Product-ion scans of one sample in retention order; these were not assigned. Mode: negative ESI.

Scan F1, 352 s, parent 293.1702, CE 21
119.047 <7>
123.154 <12>
136.086 <20>
137.054 <5>
137.084 <10>
145.001 <7>
147.993 <6>
151.015 <5>
159.002 <4>
169.026 <6>
174.098 <5>
177.090 <11>
179.993 <6>
192.107 <42>
193.154 <100>
194.158 <28>
195.161 <5>
196.999 <6>
198.979 <5>
214.923 <8>
214.990 <7>
216.985 <6>
222.992 <5>
223.013 <5>
228.975 <6>
230.981 <6>
234.983 <5>
237.084 <12>
249.182 <15>
249.204 <5>
250.182 <12>
252.982 <9>
253.030 <5>
266.983 <7>
277.126 <5>
293.171 <5>

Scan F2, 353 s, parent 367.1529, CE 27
103.040 <3>
121.027 <7>
125.094 <4>
156.044 <4>
164.831 <3>
164.987 <3>
166.991 <4>
176.994 <7>
192.983 <4>
198.997 <3>
199.995 <3>
200.991 <4>
204.986 <3>
213.994 <10>
214.996 <16>
215.987 <9>
222.982 <5>
240.984 <3>
244.967 <5>
246.966 <3>
248.992 <3>
253.005 <4>
254.982 <3>
261.014 <3>
264.962 <3>
264.986 <4>
269.150 <4>
272.078 <4>
275.969 <4>
283.996 <6>
307.111 <4>
318.959 <5>
328.983 <4>
335.012 <5>
352.039 <4>
367.152 <100>

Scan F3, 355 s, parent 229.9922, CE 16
113.013 <10>
114.021 <10>
115.027 <15>
133.993 <3>
141.005 <18>
141.865 <4>
142.011 <7>
146.995 <11>
147.014 <16>
147.114 <4>
148.999 <4>
149.897 <7>
156.953 <3>
160.991 <19>
161.012 <100>
161.958 <9>
161.993 <18>
162.017 <38>
162.989 <3>
163.019 <8>
172.875 <4>
173.087 <6>
178.010 <5>
178.995 <4>
187.871 <4>
190.990 <7>
193.897 <3>
196.905 <8>
209.986 <11>
211.948 <4>
213.863 <4>
215.000 <4>
229.992 <62>

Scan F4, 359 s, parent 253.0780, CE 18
102.993 <6>
107.857 <5>
135.077 <4>
138.960 <4>
160.060 <4>
162.047 <6>
166.033 <4>
170.031 <5>
173.012 <4>
178.041 <6>
178.082 <6>
182.878 <4>
183.858 <5>
184.874 <7>
192.045 <4>
192.064 <5>
192.990 <4>
193.071 <4>
193.897 <4>
194.982 <6>
199.827 <10>
201.830 <82>
202.832 <4>
206.053 <4>
214.985 <4>
217.836 <5>
219.760 <4>
219.798 <9>
219.840 <37>
220.833 <4>
224.971 <5>
226.086 <4>
226.988 <5>
234.983 <5>
236.079 <4>
253.079 <100>

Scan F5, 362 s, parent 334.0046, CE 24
108.981 <11>
116.982 <15>
121.042 <8>
140.015 <10>
162.835 <10>
164.970 <8>
188.022 <22>
188.997 <8>
203.820 <8>
210.006 <55>
211.006 <16>
228.938 <8>
238.002 <28>
253.980 <9>
256.974 <11>
256.992 <8>
258.009 <55>
259.012 <32>
260.006 <16>
266.928 <10>
266.950 <10>
266.998 <18>
268.979 <10>
276.987 <8>
285.999 <46>
286.989 <10>
287.009 <13>
294.969 <9>
304.055 <8>
305.950 <15>
306.013 <25>
314.002 <20>
314.979 <19>
316.976 <35>
317.138 <8>
334.006 <100>

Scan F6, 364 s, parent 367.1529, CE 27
111.004 <3>
121.057 <1>
135.064 <4>
135.087 <1>
164.827 <2>
183.010 <2>
193.994 <5>
194.014 <1>
208.027 <1>
213.985 <1>
222.951 <6>
231.022 <1>
268.952 <3>
280.976 <2>
287.138 <2>
287.162 <1>
290.982 <2>
304.981 <1>
311.126 <1>
328.927 <3>
353.181 <1>
367.152 <100>

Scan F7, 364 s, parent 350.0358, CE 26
183.028 <13>
188.013 <10>
196.039 <10>
216.986 <13>
219.027 <13>
248.023 <9>
249.989 <11>
250.036 <9>
263.046 <14>
265.978 <11>
266.984 <12>
267.011 <10>
267.042 <9>
270.993 <9>
272.128 <16>
273.009 <11>
284.877 <9>
286.005 <22>
287.011 <18>
287.046 <38>
288.054 <12>
291.040 <40>
292.036 <19>
299.017 <13>
306.030 <14>
306.064 <53>
307.069 <20>
313.994 <10>
319.020 <63>
319.990 <12>
320.023 <19>
320.999 <14>
334.006 <58>
335.012 <100>
337.006 <16>
350.032 <23>

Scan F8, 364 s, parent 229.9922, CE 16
106.980 <6>
112.990 <6>
114.018 <9>
115.008 <7>
115.027 <26>
116.992 <7>
129.996 <7>
133.970 <13>
136.013 <7>
140.955 <6>
141.007 <19>
141.854 <11>
142.002 <7>
146.998 <9>
147.016 <14>
148.871 <7>
150.895 <8>
151.897 <8>
161.010 <100>
161.986 <17>
162.019 <31>
163.008 <5>
176.896 <13>
178.016 <12>
179.993 <11>
180.991 <8>
182.027 <6>
185.838 <7>
185.851 <7>
209.971 <10>
209.988 <12>
210.976 <10>
210.992 <7>
211.948 <8>
211.983 <7>
229.991 <54>

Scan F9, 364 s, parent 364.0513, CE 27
145.993 <3>
162.994 <7>
193.990 <5>
210.011 <7>
213.996 <29>
214.956 <4>
214.992 <4>
222.992 <4>
237.111 <3>
238.003 <7>
257.989 <3>
258.009 <9>
271.115 <5>
286.006 <12>
306.009 <6>
307.013 <4>
313.989 <6>
334.004 <100>
335.006 <20>
336.003 <6>

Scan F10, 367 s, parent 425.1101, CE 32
156.839 <3>
197.110 <3>
209.113 <4>
225.031 <3>
252.980 <4>
366.976 <4>
367.151 <100>
368.156 <34>
369.167 <15>
370.170 <3>
381.125 <3>

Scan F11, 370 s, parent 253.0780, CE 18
116.985 <4>
132.074 <4>
147.059 <6>
160.069 <4>
163.039 <5>
165.086 <8>
166.862 <4>
176.038 <4>
178.084 <9>
184.860 <4>
190.989 <5>
194.079 <4>
198.948 <4>
199.818 <4>
199.835 <6>
201.819 <18>
202.837 <3>
203.826 <4>
206.074 <10>
214.990 <5>
216.982 <5>
217.833 <6>
217.845 <5>
219.840 <25>
220.818 <4>
220.843 <7>
221.051 <4>
221.073 <4>
221.834 <5>
222.052 <4>
227.030 <5>
228.985 <4>
234.993 <6>
236.079 <4>
236.196 <4>
253.077 <100>

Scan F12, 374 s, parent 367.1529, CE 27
123.034 <1>
134.862 <1>
163.198 <2>
175.214 <2>
184.010 <1>
213.997 <3>
215.997 <3>
222.981 <2>
229.001 <1>
306.977 <2>
316.944 <2>
316.987 <1>
328.965 <2>
335.024 <1>
367.152 <100>

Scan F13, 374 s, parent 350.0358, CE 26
146.017 <10>
202.039 <9>
203.952 <12>
213.996 <8>
215.007 <12>
226.951 <7>
233.983 <13>
248.056 <8>
266.998 <10>
267.027 <10>
268.000 <14>
269.015 <10>
274.033 <11>
275.045 <9>
282.989 <7>
286.981 <7>
287.046 <8>
291.016 <8>
291.041 <19>
292.046 <15>
297.990 <21>
299.003 <9>
306.006 <8>
306.064 <49>
313.995 <7>
318.008 <13>
319.019 <61>
320.023 <24>
320.964 <8>
321.013 <15>
333.944 <9>
334.006 <47>
334.958 <14>
335.010 <100>
336.015 <20>
350.033 <8>

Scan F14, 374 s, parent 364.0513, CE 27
162.994 <7>
188.023 <4>
210.007 <7>
213.996 <20>
215.001 <3>
230.986 <3>
258.008 <11>
286.006 <5>
306.009 <8>
313.972 <3>
313.999 <4>
334.004 <100>
334.965 <4>
335.007 <34>
336.006 <5>

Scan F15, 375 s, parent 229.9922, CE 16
115.015 <8>
115.027 <8>
115.997 <5>
116.985 <18>
132.011 <8>
138.943 <7>
140.995 <10>
141.873 <5>
143.858 <5>
147.017 <20>
148.023 <9>
149.889 <7>
150.897 <9>
157.066 <6>
161.010 <95>
161.995 <23>
162.016 <28>
163.991 <8>
167.861 <5>
176.900 <5>
178.019 <6>
178.953 <4>
179.993 <7>
182.032 <7>
183.028 <6>
185.838 <11>
185.872 <6>
186.983 <10>
187.852 <11>
187.866 <7>
189.965 <6>
209.947 <10>
209.987 <14>
210.985 <5>
211.867 <8>
229.993 <100>

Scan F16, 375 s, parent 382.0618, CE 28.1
161.013 <15>
161.987 <5>
162.018 <9>
168.116 <3>
168.134 <3>
178.990 <4>
189.979 <3>
209.984 <16>
229.992 <100>
230.995 <21>
231.991 <4>
334.005 <4>
349.993 <4>

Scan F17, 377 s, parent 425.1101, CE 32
112.985 <4>
258.977 <4>
367.152 <100>
368.154 <19>
369.167 <21>
370.172 <8>

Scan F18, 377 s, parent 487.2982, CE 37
100.041 <18>
112.972 <30>
133.039 <23>
143.044 <100>
160.836 <32>
170.878 <33>
177.019 <27>
177.031 <97>
189.065 <15>
192.987 <29>
215.970 <18>
216.884 <14>
231.002 <15>
243.081 <16>
266.978 <17>
278.996 <18>
280.976 <25>
280.995 <21>
286.001 <15>
297.090 <17>
297.129 <37>
302.983 <23>
303.986 <16>
304.977 <28>
305.014 <15>
314.983 <16>
325.097 <16>
347.195 <17>
349.023 <19>
367.140 <25>
369.168 <26>
370.150 <14>
384.954 <17>
397.154 <15>
407.125 <16>
431.188 <14>

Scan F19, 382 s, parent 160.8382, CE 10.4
113.012 <48>
114.014 <26>
114.997 <16>
119.013 <29>
120.970 <43>
141.008 <51>
143.867 <20>
160.835 <100>

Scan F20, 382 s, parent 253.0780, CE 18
104.995 <6>
116.993 <7>
125.086 <5>
134.037 <5>
146.848 <7>
148.065 <6>
148.982 <9>
150.055 <6>
160.048 <7>
161.050 <7>
162.080 <9>
165.066 <9>
165.090 <6>
166.863 <9>
166.974 <5>
166.990 <15>
173.068 <9>
176.960 <6>
183.866 <5>
184.840 <7>
187.009 <6>
193.073 <8>
196.002 <5>
199.840 <6>
201.831 <53>
204.989 <8>
206.077 <5>
207.079 <5>
215.006 <8>
217.807 <5>
219.839 <46>
220.844 <15>
221.052 <12>
224.077 <10>
234.985 <12>
253.076 <100>

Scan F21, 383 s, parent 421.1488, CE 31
102.054 <9>
112.986 <5>
134.033 <9>
140.992 <5>
148.978 <4>
162.098 <8>
165.010 <8>
180.050 <4>
180.985 <7>
220.977 <5>
222.005 <5>
246.993 <4>
248.980 <8>
259.016 <5>
266.981 <5>
274.999 <4>
278.981 <21>
279.985 <6>
287.097 <4>
294.973 <4>
298.991 <7>
316.978 <7>
328.970 <4>
334.002 <36>
334.974 <6>
335.007 <4>
342.972 <5>
344.972 <7>
349.935 <5>
351.009 <5>
351.987 <4>
360.933 <4>
367.106 <13>
367.154 <100>
376.974 <4>
403.000 <4>

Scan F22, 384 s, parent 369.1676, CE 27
137.018 <2>
137.046 <1>
152.983 <2>
179.051 <1>
191.105 <1>
205.159 <1>
215.984 <1>
216.986 <1>
222.982 <1>
224.972 <1>
228.964 <1>
242.982 <1>
244.092 <1>
249.159 <1>
258.143 <1>
266.980 <1>
280.959 <1>
294.974 <1>
295.153 <1>
312.984 <1>
313.115 <1>
327.132 <2>
328.959 <1>
342.951 <1>
353.140 <1>
369.165 <100>

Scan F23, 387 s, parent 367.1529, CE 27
140.985 <1>
160.837 <1>
162.991 <1>
164.001 <1>
227.009 <1>
253.017 <1>
300.018 <2>
301.973 <1>
307.037 <1>
334.298 <1>
337.028 <1>
351.427 <1>
353.130 <1>
367.154 <100>

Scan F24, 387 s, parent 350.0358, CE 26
120.042 <22>
121.027 <14>
135.007 <14>
135.036 <22>
188.021 <15>
189.995 <15>
202.986 <14>
213.051 <14>
214.962 <14>
215.003 <18>
216.007 <15>
221.039 <15>
223.982 <13>
266.979 <16>
268.012 <19>
272.140 <13>
287.043 <31>
288.959 <14>
290.952 <15>
291.044 <30>
306.024 <15>
306.061 <45>
307.023 <16>
307.069 <25>
314.000 <17>
319.012 <86>
320.023 <62>
320.986 <16>
330.978 <25>
333.910 <17>
333.962 <13>
334.004 <91>
334.949 <14>
335.013 <100>
336.012 <22>
350.038 <20>

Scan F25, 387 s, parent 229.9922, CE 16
115.029 <4>
116.982 <10>
116.993 <7>
118.000 <7>
120.927 <5>
134.996 <9>
141.006 <15>
142.003 <10>
147.016 <16>
149.877 <5>
150.896 <5>
151.891 <8>
161.010 <100>
161.989 <22>
162.016 <47>
162.993 <16>
165.990 <5>
166.973 <4>
168.980 <9>
176.898 <8>
177.894 <5>
178.015 <15>
178.987 <11>
179.001 <6>
180.989 <8>
184.867 <8>
185.869 <10>
186.843 <7>
187.851 <9>
187.867 <9>
188.864 <7>
189.863 <8>
202.044 <4>
209.985 <22>
210.974 <6>
229.992 <54>

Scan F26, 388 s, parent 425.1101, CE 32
215.010 <3>
316.979 <3>
328.989 <4>
340.977 <3>
367.152 <100>
368.155 <27>
369.168 <46>
370.170 <6>

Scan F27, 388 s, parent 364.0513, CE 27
108.988 <3>
139.881 <4>
162.970 <3>
162.995 <8>
164.095 <5>
179.223 <5>
193.992 <6>
201.031 <4>
207.004 <4>
210.008 <4>
213.996 <54>
214.996 <5>
219.001 <4>
240.983 <3>
242.982 <3>
243.003 <5>
243.955 <3>
258.011 <14>
259.016 <3>
266.950 <3>
278.980 <6>
282.973 <3>
284.972 <4>
286.000 <6>
306.989 <3>
313.995 <6>
316.976 <4>
334.003 <100>
334.972 <8>
335.007 <18>
336.001 <8>

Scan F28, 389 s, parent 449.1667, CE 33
102.988 <33>
112.983 <34>
119.033 <39>
128.995 <31>
142.991 <49>
162.018 <33>
196.075 <31>
216.991 <43>
225.126 <31>
229.992 <100>
240.982 <79>
243.042 <32>
246.963 <32>
251.011 <56>
256.981 <49>
267.001 <52>
276.994 <74>
278.961 <42>
282.979 <35>
284.966 <32>
284.989 <37>
288.985 <38>
289.041 <31>
294.973 <52>
296.991 <67>
304.979 <45>
306.940 <46>
306.976 <97>
311.981 <38>
314.981 <35>
316.978 <49>
328.977 <34>
336.958 <47>
350.997 <51>
372.969 <34>
383.144 <45>

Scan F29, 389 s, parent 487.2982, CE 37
112.979 <22>
120.929 <19>
129.081 <27>
143.042 <39>
149.051 <36>
160.838 <50>
170.879 <100>
172.877 <31>
177.086 <23>
213.110 <19>
221.948 <29>
227.986 <31>
260.983 <27>
271.011 <31>
276.964 <19>
278.943 <22>
278.984 <18>
285.011 <19>
288.963 <24>
290.950 <21>
290.980 <27>
294.977 <24>
296.980 <22>
297.107 <20>
300.978 <29>
302.979 <37>
316.963 <23>
342.996 <27>
347.977 <22>
348.979 <23>
354.987 <22>
367.122 <24>
367.150 <32>
368.154 <19>
369.122 <21>
369.170 <80>

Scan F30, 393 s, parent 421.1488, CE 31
110.032 <12>
141.861 <6>
171.975 <7>
178.991 <12>
180.028 <11>
180.971 <10>
183.822 <8>
199.028 <9>
206.986 <11>
210.991 <7>
214.158 <7>
228.985 <7>
229.022 <7>
240.955 <10>
242.978 <11>
247.984 <11>
254.981 <14>
272.957 <12>
278.983 <14>
279.985 <23>
283.030 <7>
294.974 <9>
297.999 <8>
306.972 <8>
316.980 <12>
318.081 <9>
318.976 <21>
333.143 <7>
334.002 <10>
346.938 <8>
356.166 <11>
367.088 <7>
367.149 <100>
369.162 <7>
384.900 <13>
400.965 <9>

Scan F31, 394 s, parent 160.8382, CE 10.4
116.919 <12>
118.025 <73>
141.007 <34>
142.983 <15>
160.834 <100>

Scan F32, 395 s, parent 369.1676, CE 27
123.068 <1>
124.006 <1>
137.050 <1>
141.123 <2>
155.971 <1>
155.998 <1>
159.981 <1>
160.894 <1>
162.839 <1>
164.020 <1>
167.069 <2>
172.999 <1>
266.984 <1>
284.990 <1>
291.997 <1>
302.981 <1>
330.970 <1>
352.941 <1>
369.168 <100>

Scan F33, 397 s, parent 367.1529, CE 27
101.057 <2>
136.993 <2>
162.834 <2>
183.005 <1>
190.993 <1>
218.980 <4>
240.988 <3>
244.965 <1>
246.022 <4>
249.093 <2>
278.182 <1>
289.903 <1>
304.972 <1>
311.053 <2>
328.978 <1>
348.977 <2>
367.153 <100>

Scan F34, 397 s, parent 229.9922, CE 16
101.000 <9>
105.012 <14>
107.017 <8>
114.021 <9>
115.027 <13>
116.993 <8>
117.996 <8>
119.020 <12>
127.020 <11>
130.988 <10>
132.030 <8>
135.001 <7>
137.017 <7>
141.008 <9>
143.863 <10>
147.016 <17>
151.894 <5>
161.012 <91>
161.984 <23>
162.021 <47>
164.028 <12>
172.981 <14>
178.009 <14>
178.992 <13>
182.025 <11>
182.991 <10>
185.837 <8>
185.867 <11>
187.866 <18>
209.956 <8>
209.984 <27>
210.973 <12>
210.997 <13>
212.871 <5>
218.126 <5>
229.990 <100>

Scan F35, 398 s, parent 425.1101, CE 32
205.024 <4>
242.972 <4>
367.151 <100>
368.154 <17>
369.167 <68>
370.168 <14>
371.163 <3>

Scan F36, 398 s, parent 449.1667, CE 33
127.037 <66>
134.983 <51>
136.997 <44>
142.983 <69>
164.045 <62>
166.011 <88>
173.096 <58>
184.998 <50>
202.077 <46>
216.904 <40>
229.993 <42>
232.981 <45>
238.991 <100>
246.977 <64>
264.985 <45>
265.005 <63>
268.959 <44>
270.976 <55>
275.027 <46>
278.980 <62>
281.184 <57>
284.991 <49>
286.990 <46>
287.007 <49>
290.974 <42>
294.944 <54>
306.976 <61>
316.976 <66>
322.970 <78>
345.946 <43>
347.949 <56>
351.153 <47>
367.081 <72>
368.972 <85>
370.968 <51>
390.967 <57>

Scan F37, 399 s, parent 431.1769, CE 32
113.056 <38>
125.090 <77>
145.009 <38>
146.982 <64>
147.059 <100>
157.063 <42>
158.067 <48>
160.821 <40>
160.838 <70>
162.835 <65>
181.122 <40>
193.121 <39>
205.109 <41>
207.079 <47>
215.159 <46>
222.993 <41>
234.119 <47>
240.991 <56>
252.996 <48>
256.980 <71>
262.993 <41>
264.940 <42>
266.962 <50>
266.981 <40>
267.017 <49>
268.980 <46>
278.982 <57>
288.987 <39>
290.980 <60>
292.986 <55>
302.909 <60>
344.998 <47>
367.143 <64>
367.225 <55>
369.936 <39>
385.124 <69>

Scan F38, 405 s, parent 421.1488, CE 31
106.039 <21>
112.980 <17>
115.959 <17>
148.997 <17>
152.979 <16>
155.101 <34>
166.998 <38>
176.017 <25>
186.992 <16>
191.028 <36>
205.154 <16>
222.026 <17>
235.983 <16>
237.148 <16>
241.001 <22>
248.994 <17>
254.969 <21>
261.028 <19>
266.982 <39>
268.943 <41>
278.958 <37>
278.983 <49>
279.985 <28>
298.981 <36>
306.921 <22>
309.979 <24>
316.975 <38>
320.925 <21>
340.978 <45>
342.975 <30>
349.153 <35>
355.998 <17>
367.149 <100>
367.234 <33>
377.014 <16>
402.976 <22>

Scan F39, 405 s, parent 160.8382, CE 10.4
113.009 <48>
116.982 <18>
118.027 <24>
119.028 <25>
120.929 <35>
129.867 <3>
143.863 <41>
147.158 <14>
148.052 <25>
160.839 <100>

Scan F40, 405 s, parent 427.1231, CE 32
113.021 <3>
306.977 <4>
367.152 <15>
368.151 <5>
369.166 <100>
370.170 <33>
371.169 <4>
372.169 <4>

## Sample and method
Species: Homo sapiens
Mass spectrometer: Agilent 6550 QTOF
Sample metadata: material: follicular fluid; method: RPLC negative mode; clinical group: unexplained infertility; fertility status: UI; sample source: Follicular fluid
Dataset: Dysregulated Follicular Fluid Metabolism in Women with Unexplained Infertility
